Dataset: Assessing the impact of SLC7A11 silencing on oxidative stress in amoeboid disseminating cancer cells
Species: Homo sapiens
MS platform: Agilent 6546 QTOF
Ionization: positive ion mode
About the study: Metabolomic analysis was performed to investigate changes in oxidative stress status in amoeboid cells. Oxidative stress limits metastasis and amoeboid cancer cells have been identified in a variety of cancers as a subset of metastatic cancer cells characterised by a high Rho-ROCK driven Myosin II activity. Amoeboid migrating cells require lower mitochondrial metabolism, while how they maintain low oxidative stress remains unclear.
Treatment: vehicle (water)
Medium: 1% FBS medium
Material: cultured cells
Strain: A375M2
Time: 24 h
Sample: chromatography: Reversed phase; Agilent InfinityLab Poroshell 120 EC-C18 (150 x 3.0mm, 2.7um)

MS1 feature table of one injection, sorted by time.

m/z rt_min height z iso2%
450.809 9.16 8.4e3 - -
282.891 9.16 6.5e3 - -
396.883 9.16 6.0e3 - -
300.197 9.17 9.5e3 - -
552.854 9.17 6.3e3 - -
600.345 9.17 6.0e3 - -
246.933 9.19 2.5e4 - -
302.890 9.19 1.0e4 - -
456.825 9.19 1.0e4 - -
196.916 9.19 9.6e3 - -
258.880 9.19 9.5e3 - -
183.111 9.19 5.6e3 - -
155.081 9.19 5.5e3 - -
289.685 9.21 1.1e4 - -
414.838 9.21 9.1e3 - -
401.188 9.21 6.3e3 - -
236.899 9.22 3.7e4 - -
190.106 9.22 1.5e4 - -
274.058 9.22 1.0e4 - -
109.942 9.22 8.4e3 - -
117.930 9.22 8.4e3 - -
126.936 9.22 7.8e3 - -
228.923 9.22 6.5e3 - -
228.062 9.22 6.1e3 - -
116.941 9.24 2.0e4 - -
227.174 9.24 1.1e4 - -
456.791 9.24 8.2e3 2 -
100.111 9.24 7.7e3 - -
105.953 9.24 5.6e3 - -
210.072 9.26 3.0e4 1 -
169.096 9.26 1.0e4 - -
1165.741 9.26 8.7e3 - -
230.889 9.26 6.7e3 - -
136.930 9.26 6.6e3 - -
360.235 9.26 6.2e3 - -
363.161 9.27 2.9e4 1 -
218.939 9.27 2.9e4 - -
102.925 9.27 2.8e4 - -
278.905 9.27 9.9e3 - -
136.061 9.27 8.1e3 - -
158.968 9.27 7.1e3 - -
468.279 9.27 6.9e3 - -
102.942 9.27 6.1e3 - -
239.966 9.29 1.2e4 - -
218.888 9.29 9.4e3 - -
123.116 9.29 8.9e3 - -
202.106 9.29 8.9e3 - -
304.885 9.29 8.7e3 - -
434.778 9.29 7.3e3 2 -
102.091 9.31 2.5e4 - -
140.949 9.31 1.1e4 - -
103.955 9.31 1.1e4 - -
315.203 9.31 9.0e3 - -
389.586 9.31 6.2e3 3 -
374.577 9.31 5.8e3 - -
583.374 9.32 3.2e4 2 -
374.903 9.32 1.3e4 1 -
561.361 9.32 8.4e3 2 -
604.790 9.32 7.7e3 - -
241.088 9.32 7.4e3 - -
549.317 9.32 6.1e3 - -
419.773 9.34 3.3e4 2 -
193.094 9.34 2.0e4 - -
453.229 9.34 7.5e3 - -
838.539 9.36 2.3e4 1 -
521.037 9.36 2.3e4 1 -
351.091 9.36 2.2e4 1 -
134.059 9.36 2.1e4 - -
119.049 9.36 1.9e4 - -
590.210 9.36 1.8e4 1 -
120.044 9.36 1.4e4 - -
300.197 9.36 1.4e4 2 -
147.043 9.36 1.3e4 - -
345.075 9.36 1.1e4 - -
195.112 9.36 1.1e4 - -
103.053 9.36 9.8e3 - -
279.132 9.36 9.6e3 - -
105.044 9.36 9.5e3 - -
543.017 9.36 8.9e3 - -
696.999 9.36 8.8e3 - -
121.064 9.36 8.6e3 - -
216.122 9.36 7.5e3 - -
416.225 9.36 6.9e3 - -
505.060 9.36 6.4e3 - -
718.979 9.36 6.3e3 - -
106.064 9.36 6.3e3 - -
146.059 9.36 6.1e3 - -
118.065 9.36 5.8e3 - -
311.156 9.37 2.7e4 1 -
289.174 9.37 2.2e4 - -
243.169 9.37 1.6e4 - -
356.143 9.37 9.3e3 - -
1166.742 9.37 7.7e3 - -
488.131 9.39 1.2e4 - -
612.190 9.39 7.8e3 - -
926.590 9.39 5.8e3 1 -
100.027 9.41 2.2e4 - -
506.073 9.41 2.0e4 - -
221.122 9.41 1.8e4 - -
128.001 9.41 1.5e4 - -
491.099 9.41 7.6e3 - -
124.060 9.41 6.9e3 - -
160.180 9.41 5.6e3 - -
265.102 9.42 1.8e4 - -
238.093 9.42 1.4e4 - -
599.882 9.42 1.4e4 - -
237.100 9.42 1.1e4 - -
440.860 9.42 1.0e4 - -
143.996 9.42 8.4e3 - -
502.035 9.42 7.8e3 - -
312.093 9.42 7.6e3 - -
621.864 9.42 7.5e3 - -
846.209 9.42 7.0e3 - -
550.999 9.42 7.0e3 - -
364.980 9.42 6.6e3 - -
155.153 9.42 6.3e3 - -
395.922 9.44 2.7e4 - -
396.896 9.44 2.1e4 - -
182.020 9.44 1.8e4 - -
531.006 9.44 1.7e4 - -
434.844 9.44 1.7e4 - -
668.047 9.44 1.5e4 1 -
369.041 9.44 1.4e4 - -
714.942 9.44 1.4e4 - -
571.885 9.44 1.3e4 - -
139.025 9.44 1.3e4 - -
420.855 9.44 1.2e4 - -
533.937 9.44 1.2e4 - -
220.944 9.44 1.0e4 - -
736.920 9.44 1.0e4 1 -
699.120 9.44 9.6e3 - -
534.081 9.44 8.8e3 - -
722.933 9.44 8.6e3 - -
380.958 9.44 8.0e3 - -
474.119 9.44 7.5e3 - -
387.950 9.44 7.3e3 - -
189.041 9.44 6.7e3 - -
753.858 9.44 6.6e3 - -
594.840 9.44 6.5e3 - -
720.948 9.44 6.1e3 - -
791.809 9.44 5.9e3 - -
738.031 9.44 5.9e3 - -
769.828 9.44 5.7e3 - -
204.002 9.46 3.5e4 - -
253.062 9.46 3.1e4 1 -
412.861 9.46 2.8e4 - -
555.918 9.46 2.6e4 1 11
102.091 9.46 2.5e4 - -
538.979 9.46 2.2e4 1 -
202.923 9.46 1.9e4 - -
452.149 9.46 1.9e4 1 21
682.036 9.46 1.7e4 1 -
1013.226 9.46 1.6e4 - -
167.058 9.46 1.1e4 - -
610.806 9.46 1.0e4 - -
524.992 9.46 9.4e3 - -
341.041 9.46 8.8e3 - -
637.186 9.46 8.0e3 1 -
112.006 9.46 7.2e3 - -
509.014 9.46 6.6e3 - -
557.896 9.46 6.5e3 - -
934.862 9.46 6.4e3 - -
775.841 9.46 6.0e3 - -
616.822 9.46 5.9e3 - -
698.963 9.46 5.7e3 - -
363.979 9.47 2.5e4 - -
127.065 9.47 2.5e4 - -
331.085 9.47 2.4e4 1 -
523.007 9.47 2.4e4 1 -
577.900 9.47 2.2e4 1 -
329.062 9.47 2.1e4 - -
490.096 9.47 1.9e4 - -
418.878 9.47 1.5e4 - -
632.787 9.47 1.0e4 - -
487.043 9.47 1.0e4 - -
571.882 9.47 8.0e3 - -
700.953 9.47 7.8e3 - -
654.768 9.47 7.1e3 - -
758.902 9.47 6.8e3 - -
588.824 9.47 6.6e3 - -
732.015 9.47 6.6e3 - -
704.011 9.47 6.5e3 - -
560.959 9.47 6.0e3 - -
331.074 9.49 3.6e4 1 18
347.051 9.49 3.6e4 - -
385.972 9.49 3.3e4 1 -
363.990 9.49 2.1e4 - -
401.938 9.49 1.9e4 - -
544.994 9.49 1.9e4 - -
407.955 9.49 1.7e4 - -
512.090 9.49 1.7e4 1 -
496.113 9.49 1.5e4 1 -
566.976 9.49 1.4e4 - -
299.996 9.49 9.3e3 - -
677.129 9.49 9.2e3 1 -
572.994 9.49 8.2e3 - -
287.083 9.49 8.0e3 - -
281.985 9.49 7.3e3 - -
661.152 9.49 7.1e3 1 -
359.978 9.49 6.1e3 - -
507.075 9.49 6.0e3 - -
753.869 9.49 5.9e3 - -
122.044 9.51 3.1e4 - -
339.084 9.51 1.2e4 - -
399.125 9.51 1.1e4 - -
112.978 9.51 7.7e3 - -
493.203 9.51 6.5e3 - -
124.042 9.51 5.9e3 - -
433.202 9.51 5.8e3 - -
407.186 9.52 3.2e4 1 -
246.169 9.52 2.8e4 - -
114.091 9.52 1.7e4 - -
278.184 9.52 8.5e3 - -
615.204 9.54 1.0e4 1 -
497.253 9.54 6.8e3 - -
982.579 9.56 1.2e4 1 20
298.869 9.56 8.0e3 - -
566.844 9.56 7.5e3 - -
1026.604 9.56 6.7e3 - -
696.534 9.57 2.7e4 1 -
521.037 9.57 1.9e4 - -
351.091 9.57 1.8e4 - -
372.120 9.57 1.2e4 - -
729.412 9.57 9.2e3 1 -
251.101 9.57 7.8e3 - -
154.122 9.57 7.2e3 - -
543.016 9.57 6.5e3 - -
134.059 9.59 2.9e4 - -
119.048 9.59 1.9e4 - -
108.055 9.59 8.9e3 - -
279.132 9.59 7.7e3 - -
162.090 9.59 6.2e3 - -
507.046 9.59 6.0e3 - -
453.207 9.61 3.3e4 1 12
635.229 9.61 2.6e4 1 -
756.120 9.61 2.1e4 - -
120.043 9.61 1.5e4 - -
349.258 9.61 1.5e4 - -
147.043 9.61 1.1e4 - -
345.081 9.61 9.5e3 - -
105.044 9.61 9.4e3 - -
500.267 9.61 7.1e3 - -
106.064 9.61 6.7e3 - -
902.249 9.61 6.2e3 - -
370.159 9.62 3.5e4 - -
392.141 9.62 3.4e4 1 -
249.156 9.62 1.1e4 - -
504.203 9.62 9.9e3 - -
970.034 9.62 9.6e3 - -
643.413 9.62 8.9e3 1 -
780.086 9.62 8.8e3 - -
954.070 9.62 8.6e3 1 39
748.360 9.62 8.5e3 1 -
195.112 9.64 3.6e4 1 -
180.071 9.64 1.6e4 - -
298.138 9.64 1.2e4 - -
810.039 9.64 1.1e4 - -
208.132 9.64 1.0e4 - -
779.110 9.64 7.4e3 1 -
291.081 9.64 5.8e3 - -
126.061 9.66 3.6e4 - -
169.132 9.66 1.4e4 - -
287.096 9.66 1.2e4 - -
143.081 9.66 1.2e4 - -
405.523 9.66 1.1e4 - -
457.042 9.66 7.9e3 - -
141.065 9.66 7.4e3 - -
124.075 9.66 7.1e3 - -
795.072 9.66 7.1e3 1 -
281.079 9.66 6.1e3 - -
198.140 9.67 2.9e4 - -
155.117 9.67 1.5e4 - -
438.268 9.67 1.4e4 1 -
215.137 9.67 1.1e4 - -
199.107 9.67 6.3e3 - -
326.076 9.67 5.7e3 - -
283.071 9.67 5.5e3 - -
114.026 9.67 5.5e3 - -
297.086 9.69 3.3e4 1 -
1153.307 9.69 3.0e4 1 32
337.026 9.69 2.7e4 - -
340.257 9.69 2.3e4 1 -
1329.269 9.69 2.1e4 1 29
416.110 9.69 2.0e4 1 -
227.101 9.69 1.9e4 - -
128.070 9.69 1.9e4 - -
669.487 9.69 1.8e4 1 -
113.005 9.69 1.4e4 - -
583.392 9.69 1.2e4 1 -
339.024 9.69 1.1e4 - -
1313.301 9.69 1.1e4 1 60
110.059 9.69 1.0e4 - -
202.052 9.69 9.7e3 - -
1335.282 9.69 9.2e3 1 47
247.110 9.69 8.5e3 - -
313.083 9.69 8.0e3 - -
537.226 9.69 8.0e3 - -
113.030 9.69 7.8e3 - -
1351.245 9.69 7.7e3 1 53
438.092 9.69 7.6e3 - -
130.049 9.69 7.3e3 - -
186.057 9.69 6.6e3 - -
1367.211 9.69 5.9e3 1 -
558.489 9.69 5.7e3 - -
212.036 9.71 2.8e4 1 -
516.298 9.71 2.8e4 1 -
758.106 9.71 2.2e4 1 -
216.122 9.71 1.8e4 1 -
560.231 9.71 1.8e4 - -
1159.321 9.71 1.3e4 1 42
358.105 9.71 1.1e4 - -
540.172 9.71 1.1e4 1 -
577.156 9.71 9.4e3 2 -
156.065 9.71 8.7e3 - -
170.116 9.71 8.0e3 - -
757.121 9.71 8.0e3 - -
1291.322 9.71 7.9e3 1 -
612.101 9.71 5.9e3 - -
197.988 9.71 5.9e3 - -
910.109 9.71 5.9e3 - -
255.096 9.72 3.7e4 1 69
243.169 9.72 3.1e4 1 -
446.236 9.72 2.9e4 1 -
948.055 9.72 2.0e4 1 21
932.087 9.72 1.3e4 1 49
275.566 9.72 1.1e4 2 -
250.178 9.72 1.0e4 - -
364.146 9.72 7.3e3 - -
239.083 9.72 7.1e3 - -
1505.228 9.72 7.1e3 1 -
499.272 9.72 6.5e3 - -
1175.284 9.72 6.0e3 1 -
286.083 9.72 5.5e3 - -
291.093 9.74 2.9e4 1 -
169.096 9.74 2.5e4 - -
411.222 9.74 2.0e4 1 -
290.580 9.74 1.6e4 - -
480.279 9.74 1.3e4 - -
410.097 9.74 9.0e3 - -
523.144 9.74 8.7e3 - -
386.550 9.74 8.6e3 - -
147.091 9.74 8.1e3 - -
261.089 9.74 6.6e3 - -
934.067 9.74 6.4e3 1 -
284.571 9.74 6.1e3 - -
372.101 9.74 5.8e3 - -
599.134 9.74 5.7e3 - -
451.212 9.76 2.6e4 1 -
778.108 9.76 2.1e4 - -
311.065 9.76 1.1e4 - -
477.228 9.76 1.1e4 - -
986.002 9.76 7.6e3 1 -
267.577 9.76 6.5e3 - -
954.083 9.76 5.9e3 - -
433.204 9.76 5.7e3 - -
398.530 9.76 5.6e3 - -
794.072 9.77 1.6e4 - -
618.113 9.77 1.1e4 1 -
624.129 9.77 9.3e3 - -
350.205 9.77 9.1e3 2 -
800.088 9.77 8.4e3 1 -
341.076 9.77 6.9e3 - -
816.055 9.77 6.5e3 - -
319.171 9.77 6.2e3 - -
992.016 9.77 5.9e3 - -
317.542 9.77 5.7e3 - -
715.368 9.79 7.9e3 1 -
459.278 9.81 3.7e4 1 -
497.233 9.81 3.3e4 1 -
360.236 9.81 2.4e4 1 -
490.262 9.81 1.1e4 - -
326.115 9.81 1.1e4 - -
372.217 9.81 6.3e3 - -
283.072 9.81 6.0e3 - -
429.141 9.82 2.9e4 1 -
251.101 9.82 2.9e4 1 -
200.928 9.82 1.2e4 - -
136.930 9.82 7.7e3 - -
218.938 9.84 2.5e4 - -
521.305 9.84 1.3e4 1 -
609.305 9.84 1.3e4 - -
118.122 9.84 7.9e3 - -
655.394 9.84 7.5e3 2 -
228.923 9.84 6.0e3 - -
117.930 9.86 1.1e4 - -
501.161 9.87 1.1e4 - -
640.388 9.87 8.1e3 1 -
1026.604 9.87 7.2e3 - -
514.807 9.87 6.7e3 - -
333.150 9.87 6.5e3 - -
581.254 9.89 1.6e4 1 -
398.873 9.89 1.3e4 - -
402.210 9.89 1.1e4 - -
619.412 9.89 9.9e3 - -
109.942 9.89 8.0e3 - -
543.299 9.89 6.5e3 1 -
391.191 9.89 5.7e3 - -
215.124 9.91 3.1e4 - -
374.215 9.91 3.0e4 1 -
513.806 9.91 1.6e4 2 -
